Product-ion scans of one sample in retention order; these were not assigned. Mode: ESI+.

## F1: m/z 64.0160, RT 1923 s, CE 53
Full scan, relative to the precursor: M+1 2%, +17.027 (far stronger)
#mz	Relative intensity
56.926	1.00
55.555	0.96

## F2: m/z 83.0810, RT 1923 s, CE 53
#mz	Relative intensity
74.096	1.00
61.029	0.57
55.733	0.54

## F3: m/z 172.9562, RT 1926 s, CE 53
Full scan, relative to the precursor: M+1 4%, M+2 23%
#mz	Relative intensity
104.609	0.94
70.826	1.00
61.641	0.80
50.779	0.83

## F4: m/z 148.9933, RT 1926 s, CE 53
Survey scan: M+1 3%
#mz	Relative intensity
134.255	0.80
119.505	0.81
105.616	0.74
101.805	0.78
92.003	1.00
88.822	0.82
81.932	0.80
75.704	0.85
50.103	0.74

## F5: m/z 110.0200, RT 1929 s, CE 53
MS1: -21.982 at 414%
#mz	Relative intensity
92.005	1.00
88.924	0.67
69.997	0.62

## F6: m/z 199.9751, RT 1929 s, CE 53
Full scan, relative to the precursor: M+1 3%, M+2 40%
#mz	Relative intensity
145.892	0.60
119.006	0.63
92.002	1.00
59.003	0.49

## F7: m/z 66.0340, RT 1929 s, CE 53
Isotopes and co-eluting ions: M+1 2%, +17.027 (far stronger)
#mz	Relative intensity
66.034	1.00
59.557	0.04
55.653	0.05

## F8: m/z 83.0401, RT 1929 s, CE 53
#mz	Relative intensity
67.174	1.00
62.435	1.00
50.538	0.87
50.275	0.94

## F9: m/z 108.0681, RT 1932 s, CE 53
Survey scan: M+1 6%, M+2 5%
#mz	Relative intensity
75.954	0.93
73.908	0.87
56.063	1.00
51.963	0.84

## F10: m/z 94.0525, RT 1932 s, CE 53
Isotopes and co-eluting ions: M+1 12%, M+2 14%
#mz	Relative intensity
94.053	1.00
61.753	0.65
52.336	0.67
52.019	0.83

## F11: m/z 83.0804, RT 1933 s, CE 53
#mz	Relative intensity
62.655	0.98
59.129	1.00
59.126	0.94

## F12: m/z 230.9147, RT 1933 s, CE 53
#mz	Relative intensity
187.866	0.91
126.340	0.92
101.976	0.83
92.002	1.00
73.861	0.81
59.534	0.75
53.180	0.76

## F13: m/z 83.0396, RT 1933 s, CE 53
#mz	Relative intensity
74.096	1.00
56.050	0.63
53.998	0.62

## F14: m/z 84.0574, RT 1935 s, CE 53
#mz	Relative intensity
71.355	0.68
56.050	1.00
54.689	0.60
54.463	0.61

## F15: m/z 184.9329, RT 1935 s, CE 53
#mz	Relative intensity
160.455	0.87
98.227	0.58
92.002	1.00
84.300	0.62
77.526	0.58
69.815	0.61
64.677	0.53
64.514	0.64
54.295	0.49

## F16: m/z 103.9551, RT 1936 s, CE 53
#mz	Relative intensity
94.345	0.28
60.081	1.00
58.066	0.34

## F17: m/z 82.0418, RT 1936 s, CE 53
#mz	Relative intensity
74.074	0.89
55.038	0.88
54.034	1.00
51.955	0.81

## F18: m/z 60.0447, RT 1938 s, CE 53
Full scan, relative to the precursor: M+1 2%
#mz	Relative intensity
60.081	1.00
60.045	0.57
58.785	0.02

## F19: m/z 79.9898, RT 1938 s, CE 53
#mz	Relative intensity
61.491	0.94
50.208	1.00

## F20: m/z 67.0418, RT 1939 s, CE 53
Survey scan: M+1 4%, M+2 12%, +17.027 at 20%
#mz	Relative intensity
52.543	1.00
50.393	0.73

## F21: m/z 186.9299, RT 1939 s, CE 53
#mz	Relative intensity
175.593	0.37
151.941	0.34
144.437	0.31
118.886	0.37
97.538	0.33
62.929	1.00
53.388	0.27
50.780	0.24

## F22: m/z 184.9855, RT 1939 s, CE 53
#mz	Relative intensity
166.092	1.00
130.156	0.83
96.973	0.81
62.893	0.80

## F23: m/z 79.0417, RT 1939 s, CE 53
#mz	Relative intensity
79.042	0.09
75.775	0.08
65.139	0.08
62.770	0.07
54.790	0.07
52.019	1.00
50.016	0.07

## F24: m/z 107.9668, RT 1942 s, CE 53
#mz	Relative intensity
86.485	1.00
82.508	0.97
75.563	0.94
63.433	0.97

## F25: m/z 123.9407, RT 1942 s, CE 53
#mz	Relative intensity
83.060	1.00
70.003	0.79

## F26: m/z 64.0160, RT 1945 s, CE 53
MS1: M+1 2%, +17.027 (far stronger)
#mz	Relative intensity
64.018	1.00
61.811	0.79
60.816	0.79
53.371	0.75
51.947	0.80

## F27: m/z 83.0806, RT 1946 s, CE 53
#mz	Relative intensity
74.096	1.00
74.046	0.43
71.085	0.39

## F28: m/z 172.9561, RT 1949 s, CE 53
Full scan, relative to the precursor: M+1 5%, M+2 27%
#mz	Relative intensity
92.002	1.00
91.027	0.74
90.894	0.81
72.900	0.69
58.895	0.63

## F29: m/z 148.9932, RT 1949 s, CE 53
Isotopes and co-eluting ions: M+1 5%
#mz	Relative intensity
123.824	0.99
106.786	0.90
86.485	0.90
86.272	1.00
80.639	0.82
80.428	0.88
71.500	0.96
55.217	0.79

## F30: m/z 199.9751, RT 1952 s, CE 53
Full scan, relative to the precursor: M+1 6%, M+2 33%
#mz	Relative intensity
180.149	0.91
95.827	1.00
72.680	0.77
59.592	0.73
53.521	0.73

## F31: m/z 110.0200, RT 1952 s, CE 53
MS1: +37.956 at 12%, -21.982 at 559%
#mz	Relative intensity
88.617	1.00
65.885	0.86

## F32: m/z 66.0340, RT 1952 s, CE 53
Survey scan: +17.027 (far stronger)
#mz	Relative intensity
66.034	1.00
56.061	0.05
53.095	0.05

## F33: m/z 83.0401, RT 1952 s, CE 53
#mz	Relative intensity
74.101	1.00
53.491	0.81
50.134	0.77

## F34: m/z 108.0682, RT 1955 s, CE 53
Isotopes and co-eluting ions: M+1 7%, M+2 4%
#mz	Relative intensity
100.072	1.00
69.060	0.86
55.050	0.78

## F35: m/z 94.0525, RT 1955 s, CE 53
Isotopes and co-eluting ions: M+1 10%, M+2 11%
#mz	Relative intensity
94.052	1.00
81.838	0.72
81.707	0.67
76.440	0.68
66.808	0.61
58.871	0.63
54.801	0.79
52.019	0.65
50.096	0.66

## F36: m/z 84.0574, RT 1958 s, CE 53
#mz	Relative intensity
58.374	1.00
56.050	0.98
50.521	0.87

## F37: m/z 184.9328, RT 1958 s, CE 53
#mz	Relative intensity
164.081	0.37
153.916	0.32
131.172	0.32
108.133	0.36
92.001	1.00
66.941	0.25

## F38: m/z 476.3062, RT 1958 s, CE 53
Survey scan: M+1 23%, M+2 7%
#mz	Relative intensity
476.307	1.00
459.277	0.38
409.727	0.16
249.234	0.13
92.004	0.13
89.060	0.38

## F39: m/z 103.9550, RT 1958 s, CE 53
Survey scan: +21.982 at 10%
#mz	Relative intensity
92.003	0.68
66.928	0.36
60.081	1.00
58.066	0.56

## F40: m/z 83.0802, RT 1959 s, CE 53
#mz	Relative intensity
78.309	1.00
76.732	0.78
67.803	0.77
67.587	0.86
65.727	0.75
58.521	0.81

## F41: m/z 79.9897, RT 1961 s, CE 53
#mz	Relative intensity
68.235	1.00

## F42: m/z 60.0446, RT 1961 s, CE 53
#mz	Relative intensity
60.045	1.00
58.018	0.04
53.216	0.04

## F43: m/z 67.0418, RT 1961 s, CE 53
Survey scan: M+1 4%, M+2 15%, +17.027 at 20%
#mz	Relative intensity
56.581	0.94
54.106	1.00

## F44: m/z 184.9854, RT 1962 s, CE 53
#mz	Relative intensity
138.185	0.51
92.006	0.59
92.001	1.00
52.064	0.45

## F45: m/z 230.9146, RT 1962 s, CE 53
#mz	Relative intensity
159.626	0.96
114.504	0.97
108.765	1.00
92.000	0.90
57.249	0.69
53.540	0.80

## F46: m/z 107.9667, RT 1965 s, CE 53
#mz	Relative intensity
105.562	0.98
95.034	1.00
82.264	0.98
63.218	0.78
58.068	0.91
52.394	0.83
50.658	0.73
50.441	0.68

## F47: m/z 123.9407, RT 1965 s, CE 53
#mz	Relative intensity
79.054	1.00
55.902	0.99

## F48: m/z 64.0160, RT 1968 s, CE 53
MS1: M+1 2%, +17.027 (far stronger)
#mz	Relative intensity
64.018	1.00
57.599	0.58
57.441	0.48
54.152	0.50
53.240	0.48

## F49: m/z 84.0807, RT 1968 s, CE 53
#mz	Relative intensity
84.081	1.00
56.050	0.65

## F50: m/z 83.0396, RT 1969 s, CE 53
#mz	Relative intensity
80.010	0.30
75.785	0.32
74.096	1.00
60.248	0.34

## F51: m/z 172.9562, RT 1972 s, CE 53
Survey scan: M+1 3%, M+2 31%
#mz	Relative intensity
94.097	0.45
92.002	1.00
76.099	0.67

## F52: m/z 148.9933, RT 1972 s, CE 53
#mz	Relative intensity
146.256	0.78
130.699	1.00
79.271	0.81
66.477	0.80
65.655	0.74
62.970	0.78
62.795	0.71

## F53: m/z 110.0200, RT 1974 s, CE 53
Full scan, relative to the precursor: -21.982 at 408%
#mz	Relative intensity
92.002	1.00
71.886	0.54
64.006	0.52
57.089	0.54
53.942	0.46

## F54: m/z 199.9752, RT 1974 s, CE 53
#mz	Relative intensity
133.635	1.00
122.034	0.95
121.240	0.89
84.430	0.89
82.224	0.99
66.675	0.76
66.597	0.91
56.165	0.72
55.276	0.85
53.690	0.70

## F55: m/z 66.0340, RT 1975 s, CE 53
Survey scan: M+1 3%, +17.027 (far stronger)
#mz	Relative intensity
66.034	1.00
60.406	0.04

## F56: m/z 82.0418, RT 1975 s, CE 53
#mz	Relative intensity
80.014	0.83
56.953	0.59
55.038	1.00
55.001	0.65

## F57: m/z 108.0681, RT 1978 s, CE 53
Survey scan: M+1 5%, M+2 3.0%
#mz	Relative intensity
105.598	1.00
67.042	0.86
63.630	0.77

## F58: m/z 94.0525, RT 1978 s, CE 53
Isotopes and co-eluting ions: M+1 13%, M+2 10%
#mz	Relative intensity
94.053	0.72
92.003	0.73
52.019	1.00

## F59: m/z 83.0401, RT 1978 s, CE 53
#mz	Relative intensity
62.877	1.00

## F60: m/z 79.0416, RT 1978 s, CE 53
#mz	Relative intensity
63.998	0.10
61.896	0.07
59.968	0.08
58.864	0.08
52.019	1.00

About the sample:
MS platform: Thermo Q Exactive Orbitrap
Study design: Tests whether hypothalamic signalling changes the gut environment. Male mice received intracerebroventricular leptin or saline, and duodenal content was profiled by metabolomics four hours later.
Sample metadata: run type: blank
Project: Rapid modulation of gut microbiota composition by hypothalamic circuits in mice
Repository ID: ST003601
